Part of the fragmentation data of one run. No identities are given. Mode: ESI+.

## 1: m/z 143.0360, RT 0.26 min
# Tall, 50-100%
102.0135, 143.0337, 96.9613
# Medium, 10-50%
55.9346, 60.9853
# Short, 0-10%
69.0324, 97.0278, 83.9481, 88.0113, 56.9427

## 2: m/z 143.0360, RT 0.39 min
# Tall, 50-100%
102.0130, 143.0329
# Medium, 10-50%
96.9609, 60.9855, 55.9334, 84.9587, 69.0322
# Short, 0-10%
57.9421, 55.0179, 94.9633

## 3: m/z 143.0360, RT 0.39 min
# Tall, 50-100%
60.9858
# Medium, 10-50%
55.9342, 43.9831
# Short, 0-10%
56.9335, 42.0329

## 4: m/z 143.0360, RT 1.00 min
# Tall, 50-100%
143.0334, 102.0128
# Medium, 10-50%
96.9605, 60.9851, 69.0327, 55.9338, 97.0289
# Short, 0-10%
114.9690, 94.9649, 120.0214

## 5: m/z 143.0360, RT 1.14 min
# Tall, 50-100%
102.0128, 143.0335
# Medium, 10-50%
60.9852, 96.9607, 94.9645
# Short, 0-10%
41.0371, 69.0331, 55.9340, 102.0516, 98.9713

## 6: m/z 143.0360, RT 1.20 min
# Tall, 50-100%
60.9861
# Medium, 10-50%
55.9341
# Short, 0-10%
51.0224, 55.9549, 70.0395, 43.9832, 44.9967

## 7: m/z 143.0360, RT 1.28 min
# Tall, 50-100%
102.0129, 143.0329
# Medium, 10-50%
96.9612, 55.9341, 60.9853
# Short, 0-10%
97.0283, 94.9640, 125.0215, 57.9414, 126.0296

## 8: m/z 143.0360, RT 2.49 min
# Tall, 50-100%
60.9855
# Medium, 10-50%
55.9342, 55.0181, 43.0168
# Short, 0-10%
43.9829, 53.9391

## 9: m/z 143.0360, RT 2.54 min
# Tall, 50-100%
60.9860
# Medium, 10-50%
55.9342, 51.0219
# Short, 0-10%
99.0121, 53.0017, 113.0203, 70.9406, 61.0086, 69.0693

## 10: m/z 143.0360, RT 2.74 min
# Tall, 50-100%
143.0336, 102.0131
# Medium, 10-50%
69.0346
# Short, 0-10%
104.0104, 129.9558, 96.9607, 43.0168, 97.9673, 55.9341, 86.0344

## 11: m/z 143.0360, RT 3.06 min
# Tall, 50-100%
143.0328, 102.0125
# Medium, 10-50%
60.9850, 41.0378
# Short, 0-10%
102.9957, 55.9340, 96.9601, 53.0366, 125.0223, 84.9577

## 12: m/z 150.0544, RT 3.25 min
# Tall, 50-100%
107.0725, 54.0327, 58.0364, 67.0523, 41.0380, 56.9636
# Medium, 10-50%
42.0316
# Short, 0-10%
53.0371, 107.1290

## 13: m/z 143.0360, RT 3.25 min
# Tall, 50-100%
102.0130, 143.0330
# Medium, 10-50%
60.9864, 55.9335
# Short, 0-10%
84.9580, 69.0304, 41.0371

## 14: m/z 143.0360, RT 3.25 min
# Tall, 50-100%
60.9859
# Medium, 10-50%
55.9342
# Short, 0-10%
69.0330, 68.0249, 43.9834, 61.0203, 43.0211

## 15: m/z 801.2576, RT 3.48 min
# Tall, 50-100%
629.1744, 455.1068, 398.0887
# Medium, 10-50%
542.1403, 801.2565, 370.0914, 611.1601, 773.2659, 485.1221, 599.1631

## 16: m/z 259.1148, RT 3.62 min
# Tall, 50-100%
259.1136
# Medium, 10-50%
128.1061, 84.0807, 176.0456, 134.1000
# Short, 0-10%
129.1038, 113.9825

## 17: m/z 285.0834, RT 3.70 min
# Tall, 50-100%
184.2039
# Medium, 10-50%
272.7367, 131.0020, 268.0030

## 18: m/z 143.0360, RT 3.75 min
# Tall, 50-100%
143.0333, 102.0130
# Medium, 10-50%
69.0330, 60.9853, 96.9605
# Short, 0-10%
55.9341, 101.9811

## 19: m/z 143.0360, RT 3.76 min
# Tall, 50-100%
60.9857
# Medium, 10-50%
51.0226, 55.0170, 68.0233
# Short, 0-10%
67.0173, 66.0165, 56.9418, 95.0168, 55.9339

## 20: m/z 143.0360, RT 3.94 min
# Tall, 50-100%
143.0330
# Medium, 10-50%
102.0127, 60.9856, 69.0328
# Short, 0-10%
96.9608, 97.0279, 55.9338, 69.0671, 59.0597, 113.9641

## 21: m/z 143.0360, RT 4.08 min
# Tall, 50-100%
60.9859
# Medium, 10-50%
41.0371, 43.9829
# Short, 0-10%
79.0173, 68.9955, 61.0120

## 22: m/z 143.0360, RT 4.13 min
# Tall, 50-100%
60.9855
# Medium, 10-50%
43.9836, 55.9342, 51.0233, 52.0310, 59.9905
# Short, 0-10%
72.9368, 95.0128

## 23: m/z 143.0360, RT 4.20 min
# Tall, 50-100%
102.0131, 143.0336
# Medium, 10-50%
60.9861, 96.9607, 126.0302, 55.9342
# Short, 0-10%
101.9569, 69.0330, 41.0379

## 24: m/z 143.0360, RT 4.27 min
# Tall, 50-100%
60.9856
# Medium, 10-50%
55.9332
# Short, 0-10%
41.0375, 95.0125, 67.0171, 40.0314

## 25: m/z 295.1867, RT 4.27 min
# Tall, 50-100%
295.1873
# Medium, 10-50%
192.1376, 84.0430, 118.0864, 213.9379, 208.9433
# Short, 0-10%
278.0733, 209.8179, 118.1202, 277.6952

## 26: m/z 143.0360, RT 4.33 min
# Tall, 50-100%
60.9858
# Medium, 10-50%
41.0377, 42.0095
# Short, 0-10%
55.9342, 51.0224, 43.0174, 61.0169, 66.0088

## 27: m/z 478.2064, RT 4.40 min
# Tall, 50-100%
478.2074
# Medium, 10-50%
124.0402, 137.1313
# Short, 0-10%
123.0531, 475.5744, 133.1017, 366.0458, 161.1351, 437.1142, 355.1849

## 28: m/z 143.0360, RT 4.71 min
# Tall, 50-100%
102.0128, 143.0328
# Medium, 10-50%
55.9341, 75.0260, 98.9629, 85.0649, 96.9605, 97.0277, 60.9849
# Short, 0-10%
101.9490

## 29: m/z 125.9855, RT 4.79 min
# Tall, 50-100%
84.9590, 86.0181
# Medium, 10-50%
40.9699, 84.0813, 45.0318
# Short, 0-10%
84.9861, 86.0480, 84.1118

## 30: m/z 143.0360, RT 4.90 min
# Tall, 50-100%
143.0334, 102.0128
# Medium, 10-50%
69.0330, 97.0284, 60.9866
# Short, 0-10%
88.9500, 101.9394, 57.9353, 129.0804

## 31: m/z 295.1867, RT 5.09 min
# Tall, 50-100%
81.0695
# Medium, 10-50%
59.9647
# Short, 0-10%
59.9795

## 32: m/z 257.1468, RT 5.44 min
# Tall, 50-100%
140.0676, 257.1448
# Medium, 10-50%
96.0778
# Short, 0-10%
239.0908, 140.1126

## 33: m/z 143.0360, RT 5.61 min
# Tall, 50-100%
102.0130, 143.0338
# Medium, 10-50%
73.0297
# Short, 0-10%
96.9607, 111.9770, 60.9861, 41.0378, 97.0291, 55.9329, 107.0115

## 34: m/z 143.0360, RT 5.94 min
# Tall, 50-100%
143.0330, 102.0128
# Medium, 10-50%
60.9865, 83.0125
# Short, 0-10%
69.0326, 43.0167, 55.9338, 41.0386, 97.0282, 96.9622

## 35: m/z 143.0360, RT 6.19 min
# Tall, 50-100%
60.9861
# Medium, 10-50%
55.9335, 68.0258
# Short, 0-10%
40.0308, 54.9156, 43.9829, 43.9692

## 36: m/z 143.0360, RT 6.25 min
# Tall, 50-100%
60.9862
# Medium, 10-50%
55.9338, 43.0168
# Short, 0-10%
91.0530, 59.9289, 43.0285, 55.0158, 52.9388, 41.0384

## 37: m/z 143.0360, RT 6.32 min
# Tall, 50-100%
143.0331
# Medium, 10-50%
102.0135, 60.9860
# Short, 0-10%
43.0166, 69.0332, 41.0367, 102.0419, 102.0651, 128.0633, 98.9679

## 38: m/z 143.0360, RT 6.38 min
# Tall, 50-100%
143.0333, 102.0129
# Medium, 10-50%
69.0333
# Short, 0-10%
60.9854, 94.9640, 72.9346, 96.9592, 102.0440, 101.9267, 102.1352

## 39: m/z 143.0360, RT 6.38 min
# Tall, 50-100%
60.9862
# Medium, 10-50%
143.0342, 69.0705, 55.0175, 42.0454, 126.0304
# Short, 0-10%
43.0167, 128.0604, 125.0209, 67.0165

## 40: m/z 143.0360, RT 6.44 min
# Tall, 50-100%
60.9858
# Medium, 10-50%
70.0419, 43.0166
# Short, 0-10%
43.9827, 69.0320, 44.9965, 55.9341, 61.0278

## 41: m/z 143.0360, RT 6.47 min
# Tall, 50-100%
143.0332, 102.0127
# Medium, 10-50%
96.9594
# Short, 0-10%
59.9302, 60.9870, 125.0225, 102.0512

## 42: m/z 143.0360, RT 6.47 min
# Tall, 50-100%
60.9862
# Medium, 10-50%
55.9339, 55.0160, 125.0236
# Short, 0-10%
112.9872, 61.0629, 61.0278

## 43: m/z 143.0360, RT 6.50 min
# Tall, 50-100%
102.0131, 143.0327
# Medium, 10-50%
97.0270
# Short, 0-10%
125.0226, 83.0110, 55.9341, 96.9584, 102.0583, 60.9862

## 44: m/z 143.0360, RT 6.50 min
# Tall, 50-100%
43.9832, 60.9857
# Medium, 10-50%
41.0370, 55.9341, 51.0228, 67.0251
# Short, 0-10%
61.9816, 53.9370, 44.0149, 44.0079

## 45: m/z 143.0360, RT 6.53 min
# Tall, 50-100%
102.0128, 143.0331
# Medium, 10-50%
60.9861, 69.0341, 83.0134, 97.0284
# Short, 0-10%
96.9611, 41.0376, 68.9973, 102.9013

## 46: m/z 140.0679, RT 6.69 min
# Tall, 50-100%
55.9335

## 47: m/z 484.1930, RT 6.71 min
# Tall, 50-100%
182.9029, 276.7917
# Medium, 10-50%
206.9895, 299.8585, 182.9293, 306.2469
# Short, 0-10%
375.2866

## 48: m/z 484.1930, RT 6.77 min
# Tall, 50-100%
96.0787, 141.0717
# Medium, 10-50%
165.0119, 140.0662
# Short, 0-10%
478.2138

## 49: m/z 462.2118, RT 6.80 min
# Tall, 50-100%
462.2119
# Medium, 10-50%
124.0388, 339.1795
# Short, 0-10%
321.1683, 155.0317, 231.1719, 212.1036, 233.0818, 213.0387, 421.1375

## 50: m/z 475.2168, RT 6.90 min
# Tall, 50-100%
475.2183
# Medium, 10-50%
137.0452, 335.1405
# Short, 0-10%
347.1445, 434.1225, 226.0399, 458.0905, 369.9702, 356.1618, 335.1764

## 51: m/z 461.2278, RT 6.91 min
# Tall, 50-100%
123.0548
# Medium, 10-50%
461.2277, 339.1804
# Short, 0-10%
213.0392, 303.1599, 207.1029, 207.0646, 257.1537, 239.0898, 267.1253

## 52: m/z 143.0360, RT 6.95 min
# Tall, 50-100%
143.0336, 102.0132
# Medium, 10-50%
69.0329, 97.0278, 141.0521
# Short, 0-10%
60.9856, 71.0129, 96.9571, 73.0281, 102.0512

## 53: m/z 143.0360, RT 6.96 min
# Tall, 50-100%
60.9862
# Medium, 10-50%
55.9350, 50.0150, 113.0207, 88.9912
# Short, 0-10%
41.0384, 61.0632, 61.0383, 43.9831

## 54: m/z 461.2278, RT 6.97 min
# Tall, 50-100%
123.0538
# Medium, 10-50%
461.2263, 163.0761, 83.0856, 195.0272, 83.0510, 253.1179, 225.2118, 361.0688, 97.1000

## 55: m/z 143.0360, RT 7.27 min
# Tall, 50-100%
143.0333
# Medium, 10-50%
102.0131, 43.0172, 125.0163, 56.9413, 96.9606
# Short, 0-10%
55.0164, 97.0269, 60.9849, 41.0370

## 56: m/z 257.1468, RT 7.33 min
# Tall, 50-100%
140.0679, 257.1487
# Medium, 10-50%
239.0782
# Short, 0-10%
213.1595, 140.1122, 140.1328

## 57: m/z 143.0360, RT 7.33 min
# Tall, 50-100%
143.0339, 102.0131
# Medium, 10-50%
60.9856, 115.9622, 97.0278
# Short, 0-10%
96.9602, 127.0522, 102.0650

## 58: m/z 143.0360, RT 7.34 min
# Tall, 50-100%
60.9850
# Medium, 10-50%
51.0221, 41.0372, 59.0120, 68.0254, 42.0324, 66.0095
# Short, 0-10%
61.0844, 51.0565

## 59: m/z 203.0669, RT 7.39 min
# Tall, 50-100%
165.5213
# Medium, 10-50%
42.9124, 165.5620
# Short, 0-10%
165.5873, 165.6089

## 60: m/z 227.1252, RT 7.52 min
# Tall, 50-100%
227.1260
# Medium, 10-50%
209.0583, 185.0666

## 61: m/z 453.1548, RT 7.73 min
# Tall, 50-100%
285.0053, 238.9989, 286.0089
# Medium, 10-50%
218.0477, 194.9777
# Short, 0-10%
285.0388, 305.1232, 286.0591

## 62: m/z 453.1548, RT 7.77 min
# Tall, 50-100%
194.9710, 285.0042, 275.1287
# Medium, 10-50%
382.4023, 286.0093
# Short, 0-10%
275.2186, 314.2444

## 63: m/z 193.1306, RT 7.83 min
# Tall, 50-100%
119.0610

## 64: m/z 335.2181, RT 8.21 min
# Tall, 50-100%
317.2086, 335.2225, 157.0625, 278.1041
# Medium, 10-50%
107.0835, 140.9730
# Short, 0-10%
157.0872, 157.1210

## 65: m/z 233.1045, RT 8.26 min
# Tall, 50-100%
58.0653
# Medium, 10-50%
171.0797, 215.1168
# Short, 0-10%
58.1023, 57.4614

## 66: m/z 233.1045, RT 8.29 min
# Tall, 50-100%
113.0240, 117.9784, 187.0043
# Medium, 10-50%
233.1064
# Short, 0-10%
187.0654, 187.0417

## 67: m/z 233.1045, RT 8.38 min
# Tall, 50-100%
233.1049
# Medium, 10-50%
187.1476

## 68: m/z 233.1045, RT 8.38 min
# Tall, 50-100%
91.0535, 187.1468, 159.0625
# Medium, 10-50%
163.0719, 91.0834
# Short, 0-10%
187.1787, 91.0972

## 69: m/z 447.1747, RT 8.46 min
# Tall, 50-100%
170.0605, 186.2216, 259.1433, 255.1128
# Medium, 10-50%
212.1067, 287.1387, 143.0322, 323.1029, 397.1412, 256.1129

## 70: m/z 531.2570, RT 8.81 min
# Tall, 50-100%
531.2563
# Medium, 10-50%
503.2596, 144.0791, 404.1955
# Short, 0-10%
297.1281, 109.0657, 503.3201

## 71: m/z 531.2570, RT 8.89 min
# Tall, 50-100%
531.2527
# Medium, 10-50%
235.1684, 302.1479, 121.9671
# Short, 0-10%
404.7904, 302.1810, 151.0597, 404.1921, 235.2417

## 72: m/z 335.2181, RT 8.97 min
# Tall, 50-100%
68.9972, 95.0136
# Medium, 10-50%
123.0061, 177.0512, 139.0010, 55.0177, 163.0443, 228.9152, 220.9863, 60.0798

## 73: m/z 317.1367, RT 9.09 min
# Tall, 50-100%
317.1367
# Medium, 10-50%
137.1324, 273.1806, 133.0979, 193.0130, 122.1273
# Short, 0-10%
53.9900, 194.8255, 137.1553, 227.9323

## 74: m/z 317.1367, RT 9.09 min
# Tall, 50-100%
55.0160, 81.0678
# Medium, 10-50%
105.0685, 82.0720, 66.9835, 127.0524
# Short, 0-10%
55.0456

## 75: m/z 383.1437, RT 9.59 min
# Tall, 50-100%
107.0484, 154.0486, 62.9816
# Medium, 10-50%
147.0433, 156.9873, 107.0769, 154.1801, 230.8999
# Short, 0-10%
292.3366, 121.1019

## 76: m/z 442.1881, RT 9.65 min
# Tall, 50-100%
284.1690
# Medium, 10-50%
95.0865, 158.0266, 95.0678, 336.1649, 120.0442, 280.1885, 97.1018, 354.1733, 135.0428

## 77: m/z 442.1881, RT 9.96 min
# Tall, 50-100%
354.1736, 424.1801
# Medium, 10-50%
442.1893, 284.1693, 382.1677
# Short, 0-10%
396.1845, 238.1582, 182.0435, 266.0833, 380.1862

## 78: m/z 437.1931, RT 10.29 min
# Tall, 50-100%
88.0207, 437.1959
# Medium, 10-50%
133.1015, 303.1203, 119.9524, 242.1228
# Short, 0-10%
133.1175

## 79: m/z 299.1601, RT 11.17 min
# Tall, 50-100%
299.1622
# Medium, 10-50%
253.1978
# Short, 0-10%
239.1638

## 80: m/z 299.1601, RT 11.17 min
# Tall, 50-100%
299.1598
# Medium, 10-50%
237.9897
# Short, 0-10%
258.1335

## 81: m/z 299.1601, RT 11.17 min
# Tall, 50-100%
157.0889
# Medium, 10-50%
45.1894

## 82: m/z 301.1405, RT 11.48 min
# Tall, 50-100%
301.1438
# Medium, 10-50%
85.9960, 136.9317

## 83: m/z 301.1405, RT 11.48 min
# Tall, 50-100%
143.0856, 225.1141
# Medium, 10-50%
86.0953, 225.1294
# Short, 0-10%
209.1642

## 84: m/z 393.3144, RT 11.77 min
# Tall, 50-100%
375.3014, 393.3173, 155.0107
# Medium, 10-50%
81.0685, 120.9642, 187.1482, 239.2346, 135.1144, 249.1624, 360.2780

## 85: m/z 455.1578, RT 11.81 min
# Tall, 50-100%
135.0791, 96.0780, 59.0598, 211.0046
# Medium, 10-50%
105.0687, 107.0829, 447.8637
# Short, 0-10%
135.1249

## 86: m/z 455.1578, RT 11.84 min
# Tall, 50-100%
455.1611
# Medium, 10-50%
124.9352
# Short, 0-10%
135.0793, 313.0395, 420.2628, 142.9490, 452.5510, 437.1658, 452.6980, 312.2979

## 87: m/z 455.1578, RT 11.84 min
# Tall, 50-100%
59.0599
# Medium, 10-50%
49.4943
# Short, 0-10%
111.2816

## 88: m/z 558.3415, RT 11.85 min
# Tall, 50-100%
57.0691, 223.1464
# Medium, 10-50%
211.1512, 69.0681, 160.1242, 254.1654, 161.0963, 221.1339, 491.3644, 160.0838

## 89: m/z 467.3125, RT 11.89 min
# Tall, 50-100%
467.3129
# Medium, 10-50%
223.9740, 449.2015
# Short, 0-10%
223.9946, 285.7158

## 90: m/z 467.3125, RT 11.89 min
# Tall, 50-100%
163.1109, 319.1914
# Medium, 10-50%
84.0796, 292.8069, 73.0752, 410.1195, 319.0471, 249.1086
# Short, 0-10%
163.1501, 365.2474

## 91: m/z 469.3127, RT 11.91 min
# Tall, 50-100%
469.3144
# Medium, 10-50%
102.1103
# Short, 0-10%
234.1548, 466.9238

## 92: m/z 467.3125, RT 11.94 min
# Tall, 50-100%
467.3142, 449.3055
# Medium, 10-50%
89.0589, 217.0775

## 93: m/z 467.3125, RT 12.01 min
# Tall, 50-100%
467.3141
# Medium, 10-50%
111.0427, 155.0658
# Short, 0-10%
449.2992

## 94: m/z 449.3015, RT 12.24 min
# Tall, 50-100%
200.0794, 118.9452, 44.0479, 449.2978, 257.1860
# Medium, 10-50%
187.2219, 431.2917, 69.9489, 237.1217, 318.9854

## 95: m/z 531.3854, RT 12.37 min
# Tall, 50-100%
531.3860
# Medium, 10-50%
340.1786
# Short, 0-10%
330.2048, 217.8277, 513.3241, 528.6204, 491.2004

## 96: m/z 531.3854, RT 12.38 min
# Tall, 50-100%
531.3899
# Medium, 10-50%
97.0634, 96.0765
# Short, 0-10%
528.2763, 97.1105, 97.0997

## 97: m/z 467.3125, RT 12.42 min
# Tall, 50-100%
467.3136
# Medium, 10-50%
426.2135, 293.0675
# Short, 0-10%
449.2628, 342.0976, 293.1405

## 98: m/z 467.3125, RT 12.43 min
# Tall, 50-100%
467.3135
# Medium, 10-50%
426.2176, 449.3009, 409.3094, 449.2007
# Short, 0-10%
464.4892, 366.1942, 323.1585, 449.2628, 409.3577

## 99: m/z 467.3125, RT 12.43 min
# Tall, 50-100%
185.0975, 467.3147, 154.1512
# Medium, 10-50%
363.1411, 162.1117, 389.2784, 465.1035
# Short, 0-10%
185.1607

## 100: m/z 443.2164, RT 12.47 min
# Tall, 50-100%
182.0806
# Medium, 10-50%
383.1592, 184.0758, 365.1499
# Short, 0-10%
384.1618, 226.1208, 98.0593, 425.3048, 185.0814, 355.1670

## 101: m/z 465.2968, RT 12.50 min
# Tall, 50-100%
465.2982
# Medium, 10-50%
405.1398, 425.2183, 447.2827
# Short, 0-10%
462.8781, 265.9633, 439.1109, 405.2360, 447.3607, 439.1398

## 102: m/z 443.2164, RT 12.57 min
# Tall, 50-100%
184.0755
# Medium, 10-50%
83.0480, 69.0700, 83.0845, 119.0860, 236.1029, 185.0804, 182.0791, 253.1342, 323.1395

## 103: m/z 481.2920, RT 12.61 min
# Tall, 50-100%
481.2961, 355.2254, 430.8806
# Medium, 10-50%
192.7846, 393.7314, 311.1770, 449.2901

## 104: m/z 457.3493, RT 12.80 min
# Tall, 50-100%
457.3512
# Medium, 10-50%
275.1060, 283.2043, 198.1041, 69.0680, 184.8881
# Short, 0-10%
261.1275, 421.4194

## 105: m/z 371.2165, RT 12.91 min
# Tall, 50-100%
371.2163
# Medium, 10-50%
257.1123, 217.0797, 231.0968, 271.1275
# Short, 0-10%
45.0444, 232.1002, 62.9816, 173.0540, 353.2120

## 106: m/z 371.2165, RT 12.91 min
# Tall, 50-100%
271.1267, 231.0972, 217.0812
# Medium, 10-50%
257.1115
# Short, 0-10%
90.9755, 325.2091, 335.1575, 353.2067, 199.1065, 62.9803

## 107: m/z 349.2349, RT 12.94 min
# Tall, 50-100%
188.0694
# Short, 0-10%
188.0971, 188.1303

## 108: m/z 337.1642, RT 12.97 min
# Tall, 50-100%
139.0034, 110.9724, 122.9731, 153.0197, 100.9895, 112.9881, 163.0059
# Medium, 10-50%
118.0866, 83.9512, 182.0794

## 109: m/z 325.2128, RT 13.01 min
# Tall, 50-100%
325.2150, 60.0424
# Medium, 10-50%
233.2265, 43.9416, 60.0597, 140.0674
# Short, 0-10%
60.0785

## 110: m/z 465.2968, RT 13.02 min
# Tall, 50-100%
59.0489, 465.2972
# Medium, 10-50%
93.0696, 398.2363
# Short, 0-10%
59.0738

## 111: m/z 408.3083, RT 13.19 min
# Tall, 50-100%
221.1753, 250.1778
# Medium, 10-50%
81.0179, 266.1732, 362.3028, 94.0265, 406.2934
# Short, 0-10%
222.1826, 206.1522, 220.1674

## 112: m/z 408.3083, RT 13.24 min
# Tall, 50-100%
250.1783, 221.1748, 81.0182
# Medium, 10-50%
266.1725, 220.1667, 362.3028, 122.0584, 406.2950, 206.1500, 150.0901

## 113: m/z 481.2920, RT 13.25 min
# Tall, 50-100%
355.2264, 481.2865
# Medium, 10-50%
355.7664, 449.2958, 355.4338, 408.1627
# Short, 0-10%
413.3144, 357.0118

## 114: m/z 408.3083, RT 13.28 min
# Tall, 50-100%
221.1761
# Medium, 10-50%
250.1770, 362.3012, 266.1713, 94.0260, 178.1200, 334.3055, 81.0174
# Short, 0-10%
199.0382, 278.2086

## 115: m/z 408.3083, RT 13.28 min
# Tall, 50-100%
250.1773, 81.0180, 95.0297, 278.2093
# Medium, 10-50%
266.1716, 187.2217, 220.1695, 252.8773
# Short, 0-10%
95.0761, 220.2166

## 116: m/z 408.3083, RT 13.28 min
# Tall, 50-100%
81.0174
# Medium, 10-50%
41.5469, 57.0691
# Short, 0-10%
292.5725

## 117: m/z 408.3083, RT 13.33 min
# Tall, 50-100%
221.1750
# Medium, 10-50%
250.1783, 81.0178, 266.1722, 362.3012
# Short, 0-10%
164.1033, 137.0803, 222.1826, 150.0876, 220.1656

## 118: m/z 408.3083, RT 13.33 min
# Tall, 50-100%
81.0181, 250.1778
# Medium, 10-50%
94.0260, 136.0726, 178.1202, 164.1044, 150.0883
# Short, 0-10%
221.1749, 206.1506, 122.0572

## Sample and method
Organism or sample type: Aspergillus section Flavi
Acquired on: Agilent Quadrupole Time-of-Flight LC/MS
Sample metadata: time: 7 days; medium: Czapek yeast agar (CYA); material: agar culture plugs; extract: isopropanol:ethyl acetate (1:3) with 1% formic acid
Study: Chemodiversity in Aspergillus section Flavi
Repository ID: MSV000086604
